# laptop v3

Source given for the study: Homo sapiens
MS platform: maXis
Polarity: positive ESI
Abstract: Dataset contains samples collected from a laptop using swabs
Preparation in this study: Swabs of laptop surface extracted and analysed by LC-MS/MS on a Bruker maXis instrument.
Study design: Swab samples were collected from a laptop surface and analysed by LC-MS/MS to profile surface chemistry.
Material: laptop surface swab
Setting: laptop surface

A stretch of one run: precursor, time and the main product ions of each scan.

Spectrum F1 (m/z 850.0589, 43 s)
225.0758 : 11, 270.1258 : 10, 294.0238 : 11, 305.0713 : 14, 386.9343 : 11, 439.0152 : 12, 447.2787 : 11, 513.9623 : 12, 597.0021 : 11, 606.2354 : 11, 689.4965 : 13, 744.6491 : 12, 799.1048 : 13, 807.9988 : 100

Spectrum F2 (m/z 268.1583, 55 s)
133.0656 : 69, 136.9798 : 64, 156.0009 : 57, 186.0506 : 74, 194.0912 : 65, 195.0010 : 57, 207.0158 : 65, 208.0988 : 58, 209.1098 : 57, 226.0193 : 57, 243.1209 : 60, 249.1429 : 100, 266.1544 : 76, 268.1578 : 93

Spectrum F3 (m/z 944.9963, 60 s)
156.0456 : 34, 263.0346 : 47, 324.7564 : 34, 407.0403 : 42, 501.0194 : 37, 610.9837 : 36, 636.6657 : 44, 639.0312 : 42, 656.4869 : 42, 684.5233 : 44, 726.4518 : 44, 733.4525 : 37, 777.9574 : 35, 944.9951 : 100

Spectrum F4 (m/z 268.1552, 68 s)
121.0672 : 34, 137.0636 : 30, 149.1287 : 35, 153.9905 : 35, 157.0811 : 100, 169.9684 : 31, 170.0747 : 36, 173.0518 : 39, 178.0632 : 32, 185.9936 : 34, 187.0310 : 34, 196.0270 : 33, 203.0862 : 31, 266.1438 : 44

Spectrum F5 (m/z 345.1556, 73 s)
133.0992 : 15, 161.9909 : 16, 164.0908 : 15, 177.9995 : 14, 183.1000 : 100, 185.0808 : 24, 188.0904 : 14, 188.1149 : 14, 192.0767 : 15, 199.0943 : 18, 211.0899 : 17, 211.1650 : 13, 293.8939 : 14, 304.1234 : 15

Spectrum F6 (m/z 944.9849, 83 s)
133.1045 : 25, 235.0801 : 20, 295.0985 : 57, 415.0308 : 20, 428.9563 : 20, 518.1810 : 19, 649.5754 : 21, 650.9802 : 20, 680.0558 : 21, 684.0444 : 19, 709.1683 : 20, 785.6797 : 20, 924.1241 : 25, 944.9919 : 100

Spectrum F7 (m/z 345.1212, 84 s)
105.0342 : 14, 113.0284 : 13, 125.0577 : 12, 153.0528 : 20, 157.0892 : 15, 163.0721 : 13, 164.0755 : 13, 183.0995 : 100, 184.1034 : 28, 185.0812 : 29, 185.1158 : 13, 205.1088 : 12, 223.0572 : 13, 283.1160 : 12

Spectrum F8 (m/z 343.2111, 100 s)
81.0579 : 9, 105.0335 : 8, 105.0498 : 8, 111.0752 : 7, 139.0428 : 7, 163.0732 : 8, 165.0222 : 7, 166.0892 : 8, 181.0858 : 7, 183.0972 : 100, 184.1002 : 17, 207.0676 : 7, 300.1385 : 8, 326.0411 : 9

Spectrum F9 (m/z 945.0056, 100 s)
217.0430 : 42, 225.0759 : 49, 395.0384 : 46, 501.1719 : 44, 522.0095 : 49, 543.0073 : 44, 552.3661 : 46, 574.9084 : 42, 645.5586 : 66, 699.0751 : 54, 703.0504 : 49, 731.0534 : 43, 843.0978 : 46, 945.0038 : 100

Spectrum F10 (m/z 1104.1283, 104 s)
90.1097 : 11, 119.8713 : 7, 181.0845 : 24, 183.0981 : 100, 184.1012 : 14, 375.0880 : 8, 383.1299 : 8, 501.1362 : 7, 631.0890 : 8, 780.4896 : 9, 795.5393 : 7, 906.5338 : 11, 916.1931 : 7, 943.9846 : 17

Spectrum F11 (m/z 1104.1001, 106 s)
113.0053 : 9, 181.0804 : 9, 183.0999 : 100, 184.1027 : 9, 283.1599 : 9, 309.2115 : 11, 397.1199 : 9, 695.4305 : 10, 760.0524 : 13, 943.9987 : 14, 944.9890 : 10, 945.1418 : 10, 982.8525 : 9, 1089.4613 : 9

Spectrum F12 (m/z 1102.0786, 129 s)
69.9593 : 12, 172.9262 : 14, 181.0836 : 100, 182.0868 : 12, 183.1036 : 57, 223.0988 : 12, 283.1395 : 12, 501.1589 : 13, 545.0286 : 12, 547.1431 : 12, 702.0214 : 12, 869.1746 : 12, 943.9882 : 46, 943.9988 : 17

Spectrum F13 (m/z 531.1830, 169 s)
183.0597 : 14, 200.0734 : 14, 211.0738 : 17, 217.0834 : 17, 220.1147 : 15, 234.0854 : 17, 249.1135 : 14, 252.1388 : 22, 283.1546 : 34, 307.1074 : 15, 311.1334 : 18, 462.1785 : 15, 529.1859 : 26, 531.1844 : 100

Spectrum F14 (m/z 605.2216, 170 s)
123.0620 : 14, 140.0738 : 14, 149.0653 : 13, 178.9370 : 12, 181.0473 : 20, 189.0550 : 12, 189.1206 : 12, 250.1043 : 14, 265.1418 : 16, 267.1169 : 12, 323.1440 : 13, 329.1427 : 15, 344.2114 : 20, 605.2250 : 100

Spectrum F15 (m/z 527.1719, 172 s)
249.1167 : 20, 253.7866 : 17, 265.1113 : 17, 265.1411 : 40, 267.1196 : 22, 267.1587 : 16, 281.1334 : 45, 282.1370 : 25, 283.1126 : 26, 283.1515 : 100, 285.1572 : 17, 325.1647 : 14, 525.2891 : 39, 527.1711 : 27

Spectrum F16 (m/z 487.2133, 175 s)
193.0645 : 25, 211.0749 : 15, 225.1052 : 24, 237.0925 : 20, 265.1219 : 20, 275.1022 : 31, 281.1373 : 18, 283.1509 : 25, 299.1444 : 17, 311.1334 : 20, 335.0948 : 57, 484.1817 : 21, 485.1838 : 21, 487.2174 : 100

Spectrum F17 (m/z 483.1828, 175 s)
121.0934 : 19, 137.0580 : 27, 184.0789 : 20, 204.0791 : 17, 225.1129 : 21, 249.1167 : 17, 281.1420 : 20, 283.1491 : 36, 295.1524 : 27, 297.1341 : 17, 299.1445 : 30, 335.1025 : 25, 481.2661 : 35, 483.1821 : 100

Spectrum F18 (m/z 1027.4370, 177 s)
145.0996 : 5, 181.0473 : 6, 189.0944 : 6, 193.0842 : 14, 199.1087 : 6, 201.1347 : 10, 211.1117 : 7, 217.1228 : 15, 229.1234 : 6, 247.1334 : 19, 249.1138 : 29, 265.1432 : 100, 266.1469 : 31, 467.1866 : 9

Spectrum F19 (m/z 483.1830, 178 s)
137.0615 : 12, 175.0639 : 12, 181.0486 : 14, 194.0738 : 10, 209.1033 : 10, 211.0782 : 11, 240.1264 : 11, 265.0812 : 10, 281.1388 : 11, 283.1469 : 20, 297.1013 : 11, 335.0960 : 21, 481.2578 : 60, 483.1831 : 100

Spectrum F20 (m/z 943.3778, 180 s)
211.0822 : 4, 234.1338 : 7, 249.1109 : 11, 251.0836 : 4, 256.1015 : 4, 267.1691 : 4, 271.0950 : 7, 327.0825 : 5, 328.7715 : 4, 483.1820 : 100, 484.1850 : 33, 486.1593 : 5, 593.1735 : 9, 598.2797 : 4

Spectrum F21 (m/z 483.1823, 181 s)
137.0609 : 10, 205.0891 : 4, 221.0595 : 5, 222.0672 : 4, 225.1127 : 4, 237.0905 : 4, 239.1203 : 5, 250.0573 : 4, 265.0977 : 5, 267.1561 : 5, 283.1471 : 4, 297.1054 : 6, 481.2619 : 100, 483.1828 : 33

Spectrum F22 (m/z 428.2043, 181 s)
98.9828 : 12, 108.0547 : 8, 124.9999 : 30, 141.0683 : 11, 184.0731 : 100, 185.0751 : 9, 201.0923 : 24, 205.0790 : 9, 233.1184 : 11, 245.1371 : 13, 251.1305 : 9, 268.1634 : 12, 407.1988 : 8, 428.2068 : 8

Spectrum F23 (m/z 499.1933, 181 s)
97.0295 : 19, 123.0458 : 22, 127.0344 : 20, 137.0592 : 40, 138.0645 : 21, 195.0999 : 19, 251.1202 : 22, 253.1428 : 36, 267.1541 : 56, 271.0993 : 22, 284.1509 : 24, 285.1171 : 20, 337.1052 : 21, 499.1945 : 100

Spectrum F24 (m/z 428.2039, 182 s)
104.1103 : 18, 124.9991 : 29, 143.0874 : 16, 145.0629 : 15, 145.0982 : 13, 147.0791 : 17, 166.0592 : 27, 184.0731 : 100, 203.0700 : 15, 227.1313 : 15, 233.1139 : 28, 234.1193 : 15, 267.1602 : 22, 425.2259 : 23

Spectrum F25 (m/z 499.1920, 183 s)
122.0402 : 26, 137.0588 : 60, 138.0681 : 19, 191.1040 : 19, 251.0879 : 24, 251.1312 : 19, 253.1387 : 24, 265.1102 : 17, 265.1362 : 21, 267.1551 : 100, 271.1131 : 50, 337.1013 : 30, 497.2465 : 19, 499.1917 : 71

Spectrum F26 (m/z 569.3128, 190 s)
179.0701 : 7, 181.0496 : 17, 184.0711 : 8, 211.0729 : 9, 255.0820 : 9, 282.1430 : 8, 306.1333 : 8, 307.1484 : 7, 309.1227 : 11, 311.1433 : 11, 323.1467 : 14, 339.1776 : 11, 567.2851 : 7, 569.3123 : 100

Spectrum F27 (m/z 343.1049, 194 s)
108.0193 : 9, 110.0367 : 10, 123.0437 : 6, 137.0233 : 6, 138.0303 : 9, 140.0468 : 16, 168.0569 : 7, 181.0498 : 100, 182.0547 : 15, 191.0829 : 6, 209.0939 : 7, 215.0842 : 6, 219.0808 : 12, 237.0923 : 33

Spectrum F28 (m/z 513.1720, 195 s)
151.0403 : 3, 153.0538 : 2, 155.0695 : 2, 181.0497 : 12, 182.0523 : 2, 249.1462 : 4, 267.1569 : 100, 268.1609 : 16, 513.1647 : 3

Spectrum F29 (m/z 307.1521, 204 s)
122.9561 : 16, 149.0945 : 23, 165.0692 : 37, 166.0759 : 25, 181.0665 : 22, 189.0703 : 19, 192.0936 : 21, 194.0743 : 19, 215.0854 : 22, 217.1033 : 20, 218.0734 : 24, 263.1036 : 16, 289.1449 : 24, 307.1497 : 100

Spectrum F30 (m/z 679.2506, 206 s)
137.0591 : 3, 181.0532 : 3, 211.0737 : 2, 237.0900 : 3, 311.1261 : 2, 335.1827 : 3, 348.1105 : 7, 349.1040 : 15, 350.1101 : 4, 351.1201 : 100, 352.1236 : 18, 353.1889 : 2, 367.2124 : 3, 395.2201 : 3
